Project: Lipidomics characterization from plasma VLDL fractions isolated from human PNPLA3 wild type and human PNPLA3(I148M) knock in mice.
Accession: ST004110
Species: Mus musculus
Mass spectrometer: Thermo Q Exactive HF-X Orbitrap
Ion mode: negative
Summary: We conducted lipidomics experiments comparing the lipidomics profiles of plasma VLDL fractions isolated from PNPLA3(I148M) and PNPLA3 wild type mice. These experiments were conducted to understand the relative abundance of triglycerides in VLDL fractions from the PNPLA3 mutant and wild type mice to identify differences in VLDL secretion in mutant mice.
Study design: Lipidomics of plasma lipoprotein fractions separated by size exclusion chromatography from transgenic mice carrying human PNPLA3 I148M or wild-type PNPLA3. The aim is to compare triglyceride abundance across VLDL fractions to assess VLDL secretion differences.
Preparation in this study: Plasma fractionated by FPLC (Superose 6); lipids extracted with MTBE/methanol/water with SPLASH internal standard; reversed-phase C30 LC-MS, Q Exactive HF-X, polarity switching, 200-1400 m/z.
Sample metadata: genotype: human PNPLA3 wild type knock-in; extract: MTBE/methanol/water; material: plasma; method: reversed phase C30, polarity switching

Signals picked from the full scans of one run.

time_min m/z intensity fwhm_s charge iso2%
16.90 844.948 7.6e4 6 - -
16.91 481.464 2.4e5 131 - -
16.91 482.958 1.4e5 9 - -
16.91 690.956 1.3e5 14 - -
16.91 484.955 1.3e5 14 - -
16.91 550.945 1.2e5 21 - -
16.91 248.827 9.7e4 9 - -
16.91 458.895 9.6e4 16 - -
16.91 534.932 9.5e4 31 - -
16.91 218.078 9.2e4 144 - -
16.91 208.073 8.4e4 45 - -
16.91 341.109 8.0e4 20 - -
16.91 460.892 7.3e4 6 - -
16.91 214.676 7.2e4 8 - -
16.93 793.630 2.0e5 7 1 -
16.93 511.474 1.7e5 100 - -
16.93 550.880 1.6e5 16 - -
16.93 214.419 1.6e5 10 - -
16.93 457.167 1.3e5 28 - -
16.93 344.091 1.2e5 22 - -
16.93 214.425 1.0e5 13 - -
16.93 870.657 9.9e4 7 - -
16.93 807.609 9.7e4 14 - -
16.93 777.636 9.2e4 10 - -
16.93 245.989 8.5e4 41 - -
16.93 294.180 7.9e4 12 - -
16.93 486.952 7.8e4 5 - -
16.93 849.650 7.8e4 8 - -
16.93 542.855 7.6e4 13 - -
16.94 470.939 1.7e5 22 - -
16.94 583.530 1.5e5 17 - -
16.94 538.927 1.5e5 31 - -
16.94 427.972 1.4e5 23 - -
16.94 987.635 1.4e5 9 - -
16.94 357.153 1.1e5 50 - -
16.94 616.870 1.0e5 31 - -
16.94 248.830 8.6e4 28 - -
16.94 586.838 8.4e4 27 - -
16.94 456.898 8.0e4 20 - -
16.96 993.653 3.3e5 11 1 -
16.96 588.900 2.0e5 187 - -
16.96 506.897 1.9e5 12 - -
16.96 1061.639 1.9e5 7 1 -
16.96 847.649 1.8e5 10 - -
16.96 940.689 1.5e5 10 - -
16.96 552.943 1.2e5 11 - -
16.96 514.922 1.1e5 9 - -
16.96 472.936 1.0e5 18 - -
16.96 541.484 1.0e5 10 - -
16.96 230.098 9.9e4 39 - -
16.96 468.451 9.3e4 122 - -
16.96 492.856 9.2e4 11 - -
16.96 642.808 8.8e4 45 - -
16.96 214.670 8.8e4 11 - -
16.96 314.109 8.7e4 20 - -
16.96 429.136 8.6e4 20 - -
16.96 247.094 7.7e4 6 - -
16.96 508.895 7.3e4 5 - -
16.97 518.916 2.6e5 29 - -
16.97 468.942 2.0e5 14 - -
16.97 868.646 1.9e5 11 1 -
16.97 249.964 1.6e5 4 - -
16.97 556.502 1.2e5 11 - -
16.97 500.439 1.0e5 17 - -
16.97 1129.626 1.0e5 4 - -
16.97 485.421 9.8e4 15 - -
16.97 485.162 9.7e4 23 - -
16.97 551.541 8.1e4 5 - -
16.97 257.126 7.9e4 9 - -
16.97 276.104 7.8e4 5 - -
16.98 453.432 2.1e5 34 1 -
16.98 770.962 1.4e5 12 - -
16.98 497.459 1.1e5 33 - -
16.98 500.907 1.1e5 31 - -
16.98 513.452 9.9e4 12 - -
16.98 861.689 9.8e4 8 - -
16.98 576.882 9.5e4 11 - -
16.98 638.574 9.4e4 4 - -
16.98 315.082 9.0e4 142 - -
16.98 540.924 8.7e4 40 - -
16.98 385.135 7.6e4 34 - -
16.98 339.905 7.3e4 11 - -
17.00 427.157 1.2e5 27 - -
17.00 861.644 1.1e5 12 - -
17.00 455.412 1.0e5 31 - -
17.00 543.028 8.2e4 11 - -
17.01 375.164 9.1e4 13 - -
17.01 331.113 8.0e4 23 - -
17.03 396.892 1.1e5 53 - -
17.03 610.843 9.8e4 41 - -
17.05 248.906 3.0e5 6 - -
17.05 249.002 2.6e5 10 - -
17.05 769.625 1.1e5 4 - -
17.05 761.640 1.1e5 8 - -
17.05 428.102 8.1e4 14 - -
17.07 834.625 2.2e5 11 - -
17.07 754.578 1.8e5 6 - -
17.07 860.640 1.8e5 19 - -
17.07 690.606 1.2e5 6 - -
17.07 693.653 1.2e5 8 - -
17.07 209.154 1.0e5 21 - -
17.07 285.909 7.7e4 8 - -
17.09 249.007 2.8e5 7 - -
17.09 848.581 1.4e5 4 - -
17.09 482.467 1.2e5 16 - -
17.09 703.592 9.4e4 8 - -
17.09 428.964 7.8e4 7 - -
17.09 250.160 7.6e4 9 - -
17.11 260.916 7.5e4 22 - -
17.11 454.436 7.1e4 4 - -
17.12 806.609 1.3e5 7 1 -
17.12 835.628 1.2e5 8 - -
17.13 844.646 2.0e5 7 1 -
17.13 922.662 1.1e5 5 1 -
17.13 701.585 9.7e4 28 - -
17.13 372.127 9.1e4 37 - -
17.13 236.106 7.4e4 33 - -
17.13 400.109 7.4e4 46 - -
17.15 772.643 1.3e5 10 - -
17.15 567.537 1.2e5 37 - -
17.15 358.086 8.9e4 66 - -
17.15 534.932 7.9e4 21 - -
17.15 371.902 7.6e4 20 - -
17.15 602.855 7.2e4 8 - -
17.16 372.114 2.3e5 34 - -
17.16 771.640 1.7e5 9 - -
17.16 325.185 1.0e5 16 - -
17.16 506.872 7.3e4 16 - -
17.18 821.633 1.1e5 7 1 -
17.18 756.946 1.0e5 53 - -
17.18 590.898 8.5e4 19 - -
17.18 772.959 8.3e4 26 - -
17.18 207.915 7.9e4 7 - -
17.18 584.534 7.6e4 17 - -
17.19 467.448 2.3e5 91 - -
17.19 967.637 1.5e5 11 1 -
17.21 249.002 2.9e5 7 - -
17.21 249.051 2.8e5 4 - -
17.21 273.121 7.4e4 11 - -
17.22 224.977 1.1e5 14 - -
17.24 249.117 8.6e4 16 - -
17.24 317.966 7.8e4 9 - -
17.25 525.490 7.9e4 28 - -
17.27 610.843 8.7e4 10 - -
17.28 232.932 1.0e5 31 - -
17.30 238.008 9.4e4 52 - -
17.30 719.587 7.7e4 4 - -
17.30 327.093 7.3e4 12 - -
17.31 248.949 2.5e5 32 - -
17.32 896.646 1.1e5 6 - -
17.34 264.934 8.9e4 12 - -
17.34 513.452 7.8e4 8 - -
17.37 310.931 2.5e5 207 - -
17.37 378.919 1.9e5 47 - -
17.37 371.901 8.7e4 5 - -
17.39 353.955 1.3e5 12 - -
17.39 393.944 8.6e4 10 - -
17.39 245.989 8.3e4 11 - -
17.41 859.689 2.8e5 10 1 -
17.41 262.990 7.6e4 8 - -
17.41 710.632 7.5e4 4 - -
17.41 249.218 7.1e4 5 - -
17.45 248.933 9.7e4 11 - -
17.45 342.054 7.6e4 5 - -
17.46 304.914 8.4e4 41 - -
17.48 701.585 1.0e5 57 - -
17.48 362.942 7.3e4 39 - -
17.49 249.214 8.3e4 10 - -
17.49 525.491 7.7e4 6 - -
17.50 249.006 3.2e5 39 - -
17.50 248.928 9.1e4 8 - -
17.52 782.609 1.1e5 16 - -
17.52 840.947 8.6e4 38 - -
17.55 249.118 9.0e4 19 - -
17.55 684.616 8.9e4 5 - -
17.57 396.892 8.2e4 10 - -
17.58 250.160 9.3e4 57 - -
17.58 371.901 8.2e4 14 - -
17.59 349.875 7.2e4 17 - -
17.61 512.478 8.2e4 22 - -
17.61 560.876 7.9e4 17 - -
17.64 446.906 1.4e5 63 - -
17.64 983.841 1.2e5 6 - -
17.64 301.115 9.7e4 86 - -
17.64 425.400 9.4e4 15 - -
17.64 306.919 8.1e4 22 - -
17.66 248.937 1.5e5 17 - -
17.66 247.795 7.5e4 26 - -
17.68 793.630 8.7e4 29 - -
17.68 427.157 8.3e4 24 - -
17.70 248.945 3.1e5 10 - -
17.72 390.871 1.6e5 7 - -
17.72 248.730 1.2e5 9 - -
17.72 208.073 9.5e4 48 - -
17.72 230.098 9.1e4 35 - -
17.72 602.855 7.3e4 4 - -
17.73 550.946 9.2e4 38 - -
17.75 913.665 2.0e5 10 1 -
17.75 770.962 9.4e4 48 - -
17.75 262.124 8.5e4 5 - -
17.75 731.623 7.5e4 18 - -
17.76 772.959 7.9e4 19 - -
17.76 238.008 7.5e4 35 - -
17.79 808.624 1.8e5 7 1 -
17.79 550.880 8.8e4 15 - -
17.79 245.989 8.5e4 13 - -
17.79 552.943 7.8e4 13 - -
17.79 785.654 7.4e4 8 - -
17.80 496.483 9.3e4 44 - -
17.82 758.943 7.2e4 13 - -
17.83 842.675 3.1e5 6 1 -
17.83 399.960 7.2e4 4 - -
17.85 743.596 7.9e4 13 - -
17.85 244.107 7.3e4 12 - -
17.88 735.583 1.2e5 70 - -
17.88 315.104 7.3e4 7 - -
17.89 1079.858 1.1e5 5 - -
17.89 231.049 8.9e4 27 - -
17.91 224.970 1.2e5 20 - -
17.91 329.158 1.1e5 68 - -
17.91 428.102 8.7e4 19 - -
17.91 639.594 7.4e4 8 - -
17.91 262.990 7.3e4 5 - -
17.92 595.568 7.1e4 7 - -
17.94 304.914 8.9e4 31 - -
17.94 266.910 8.6e4 13 - -
17.95 485.421 1.0e5 12 - -
17.95 513.452 7.1e4 10 - -
17.97 371.902 1.0e5 17 - -
17.97 682.592 9.7e4 5 - -
17.97 260.916 9.6e4 6 - -
17.97 292.091 9.5e4 12 - -
17.97 264.934 8.5e4 16 - -
17.98 396.892 8.9e4 21 - -
18.00 241.095 8.4e4 65 - -
18.01 248.941 2.3e5 20 - -
18.03 238.932 8.5e4 17 - -
18.03 306.920 8.5e4 24 - -
18.03 386.130 8.1e4 40 - -
18.04 758.609 2.9e5 8 1 -
18.04 259.936 9.7e4 51 - -
18.04 472.936 8.4e4 24 - -
18.04 315.103 8.0e4 11 - -
18.06 920.953 8.0e4 9 - -
18.07 840.946 1.2e5 40 - -
18.07 690.956 7.5e4 7 - -
18.09 232.932 8.2e4 14 - -
18.10 294.180 9.7e4 19 - -
18.10 550.881 9.1e4 6 - -
18.10 249.118 9.1e4 35 - -
18.10 425.401 8.1e4 8 - -
18.10 439.890 7.6e4 5 - -
18.12 698.632 1.6e5 6 - -
18.12 357.153 8.4e4 41 - -
18.12 743.596 7.5e4 23 - -
18.13 262.990 9.0e4 8 - -
18.15 248.949 2.2e5 37 - -
18.15 809.628 8.7e4 5 - -
18.15 356.901 7.7e4 5 - -
18.16 313.047 9.7e4 61 - -
18.19 219.098 8.4e4 7 - -
18.19 227.028 8.2e4 44 - -
18.21 652.829 8.2e4 38 - -
18.22 315.143 7.2e4 5 - -
18.23 525.490 1.0e5 44 - -
18.25 859.742 8.1e4 8 - -
18.26 248.829 9.7e4 68 - -
18.26 514.894 8.9e4 11 - -
18.26 331.113 7.5e4 14 - -
18.26 500.907 7.3e4 15 - -
18.28 224.974 1.5e5 86 - -
18.28 838.949 1.3e5 100 - -
18.28 799.670 1.2e5 8 - -
18.28 278.111 1.0e5 81 - -
18.28 579.573 8.1e4 7 - -
18.28 250.160 7.9e4 13 - -
18.28 524.514 7.9e4 32 - -
18.29 995.667 9.7e4 8 - -
18.29 344.091 9.2e4 32 - -
18.29 247.794 8.0e4 32 - -
18.29 602.854 8.0e4 12 - -
18.29 485.421 7.8e4 38 - -
18.31 541.484 1.1e5 26 - -
18.31 784.624 1.0e5 5 - -
18.31 793.630 9.5e4 63 - -
18.31 427.157 8.1e4 14 - -
18.31 292.090 7.8e4 15 - -
18.31 425.401 7.7e4 13 - -
18.32 862.702 1.4e5 9 - -
18.32 200.919 1.3e5 11 - -
18.32 231.048 9.6e4 38 - -
18.32 372.127 8.3e4 52 - -
18.32 264.934 8.3e4 23 - -
18.32 341.108 8.0e4 7 - -
18.32 346.998 7.2e4 9 - -
18.34 500.439 9.1e4 65 - -
18.34 213.099 8.7e4 15 - -
18.34 640.811 7.9e4 30 - -
18.34 304.915 7.9e4 11 - -
18.37 428.102 7.6e4 41 - -
18.38 249.120 9.8e4 5 - -
18.38 238.008 7.3e4 37 - -
18.40 719.588 7.3e4 7 - -
18.42 248.830 1.1e5 10 - -
18.42 639.593 8.3e4 49 - -
18.44 1079.860 1.9e5 8 1 -
18.44 249.214 9.4e4 32 - -
18.44 306.919 7.5e4 9 - -
18.45 991.904 1.2e5 7 - -
18.45 227.028 1.2e5 11 - -
18.45 1001.842 8.7e4 6 - -
18.45 411.385 8.4e4 22 - -
18.47 496.483 9.0e4 52 - -
18.47 385.939 8.1e4 22 - -
18.48 690.956 9.0e4 24 - -
18.48 375.164 8.4e4 6 - -
18.48 1029.871 7.3e4 12 - -
18.50 513.452 1.1e5 18 - -
18.50 455.411 9.3e4 43 - -
18.50 358.086 8.9e4 64 - -
18.50 278.111 8.3e4 11 - -
18.50 285.909 8.0e4 23 - -
18.50 743.595 7.4e4 20 - -
18.51 236.106 8.4e4 15 - -
18.53 525.470 7.2e4 15 - -
18.54 249.002 2.4e5 11 - -
18.54 248.730 1.2e5 28 - -
18.54 731.623 8.9e4 31 - -
18.54 550.945 8.2e4 14 - -
18.56 224.974 1.3e5 9 - -
18.56 266.910 1.1e5 63 - -
18.56 484.955 7.5e4 21 - -
18.57 712.648 1.3e5 5 - -
18.57 579.573 8.4e4 19 - -
18.57 873.707 7.2e4 5 - -
18.59 249.006 3.3e5 34 - -
18.59 248.945 3.0e5 50 - -
18.59 496.791 2.8e5 7 - -
18.59 390.871 2.1e5 6 - -
18.59 356.901 1.5e5 8 - -
18.59 236.930 1.5e5 26 - -
18.59 225.897 1.3e5 28 - -
18.60 317.966 8.5e4 42 - -
18.62 748.610 2.1e5 7 1 -
18.62 245.989 9.3e4 63 - -
18.63 762.602 1.1e5 19 - -
18.63 239.903 7.3e4 21 - -
18.66 540.509 1.1e5 14 - -
18.66 840.947 1.0e5 24 - -
18.66 736.587 8.5e4 11 - -
18.66 314.109 7.6e4 6 - -
18.67 514.894 1.1e5 52 - -
18.67 525.490 8.9e4 47 - -
18.67 264.934 7.1e4 13 - -
18.69 259.936 1.0e5 25 - -
18.69 414.125 9.8e4 47 - -
18.69 313.047 7.1e4 4 - -
18.73 372.127 8.3e4 15 - -
18.76 509.494 2.3e5 120 - -
18.76 396.892 9.5e4 33 - -
18.76 550.946 9.0e4 6 - -
18.76 652.830 8.3e4 15 - -
18.78 495.479 2.2e5 101 - -
18.78 248.828 1.0e5 19 - -
18.78 288.937 1.0e5 15 - -
18.78 656.887 9.4e4 4 - -
18.78 315.143 8.3e4 8 - -
18.78 386.130 8.3e4 11 - -
18.81 356.901 1.1e5 12 - -
18.81 873.707 1.1e5 8 - -
18.81 399.960 8.7e4 35 - -
18.81 758.943 7.9e4 14 - -
18.82 510.498 9.9e4 86 - -
18.82 374.907 7.6e4 9 - -
18.83 772.958 8.9e4 39 - -
18.85 346.872 3.2e5 7 - -
18.85 425.401 8.0e4 7 - -
18.86 694.637 1.2e5 5 - -
18.86 202.918 1.1e5 161 - -
18.86 482.958 8.7e4 53 - -
18.88 249.002 3.1e5 8 - -
18.88 224.970 1.5e5 56 - -
18.88 624.859 9.2e4 7 - -
18.88 654.826 9.0e4 18 - -
18.88 315.104 8.5e4 5 - -
18.88 385.939 8.2e4 14 - -
18.88 386.130 8.0e4 12 - -
18.89 248.949 2.5e5 57 - -
18.89 484.955 8.5e4 19 - -
18.89 208.073 8.0e4 25 - -
18.91 249.118 9.8e4 89 - -
18.91 249.214 9.5e4 19 - -
18.91 743.596 7.2e4 7 - -
18.92 250.160 8.0e4 23 - -
18.92 314.109 7.9e4 8 - -
18.92 579.573 7.1e4 17 - -
18.94 798.607 1.0e5 55 - -
18.94 248.826 7.9e4 11 - -
18.95 337.906 1.2e5 18 - -
18.95 264.934 9.0e4 53 - -
